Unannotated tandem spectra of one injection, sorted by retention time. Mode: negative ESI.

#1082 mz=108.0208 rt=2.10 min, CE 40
54.5517 28
88.5885 26
90.9240 54
108.0209 100

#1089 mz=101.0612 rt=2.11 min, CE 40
99.9262 93
100.9263 39
100.9342 22
101.0612 100

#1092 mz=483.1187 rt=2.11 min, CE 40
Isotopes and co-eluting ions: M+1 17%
54.0627 71
59.0140 89
60.0771 80
104.8914 84
145.0156 100
181.0099 90
354.3938 83

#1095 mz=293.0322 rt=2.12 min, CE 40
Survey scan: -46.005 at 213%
101.1290 69
129.8955 60
189.0220 55
237.8944 47
265.0373 100

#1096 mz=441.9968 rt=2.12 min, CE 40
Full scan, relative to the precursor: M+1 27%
57.9243 44
59.0140 79
66.9774 40
131.8282 48
265.0370 78
302.3029 100

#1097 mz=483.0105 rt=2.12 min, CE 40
59.0138 63
79.0596 46
90.1156 55
136.9423 45
145.0147 100
174.9447 47

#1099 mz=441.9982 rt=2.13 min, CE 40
52.9447 49
55.0446 49
208.9140 65
257.8864 52
265.0371 82
302.2816 100
393.8242 54

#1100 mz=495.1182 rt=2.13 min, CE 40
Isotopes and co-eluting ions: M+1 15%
111.0204 100
156.9303 18
229.7382 18
271.0670 23
383.0941 25

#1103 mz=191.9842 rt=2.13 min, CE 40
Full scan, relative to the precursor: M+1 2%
59.0140 100
90.9237 3
107.9267 6
150.9350 2

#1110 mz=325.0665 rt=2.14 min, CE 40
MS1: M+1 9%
98.9045 37
110.0248 64
111.0201 54
115.9214 46
202.8284 43
243.0620 100
251.9744 40
302.2960 90

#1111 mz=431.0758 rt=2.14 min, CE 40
50.3699 54
101.1296 62
104.5212 60
205.0169 74
319.0474 100

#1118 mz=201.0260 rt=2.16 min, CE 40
59.0141 100
82.0298 3
99.9262 9
110.0253 3
111.0287 4
157.0362 4
158.8937 4
159.0153 3
159.8947 4
201.0262 13

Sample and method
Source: Mus musculus
Mass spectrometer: Thermo Q Exactive HF hybrid Orbitrap
This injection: material: anterior cingulate cortex; genotype: Shank3b knockout; chromatography: Reversed phase; Thermo Hypersil GOLD aQ (100 x 2.1mm,1.9um); treatment: KO; sample source: Anterior Cingulate Cortex
Dataset: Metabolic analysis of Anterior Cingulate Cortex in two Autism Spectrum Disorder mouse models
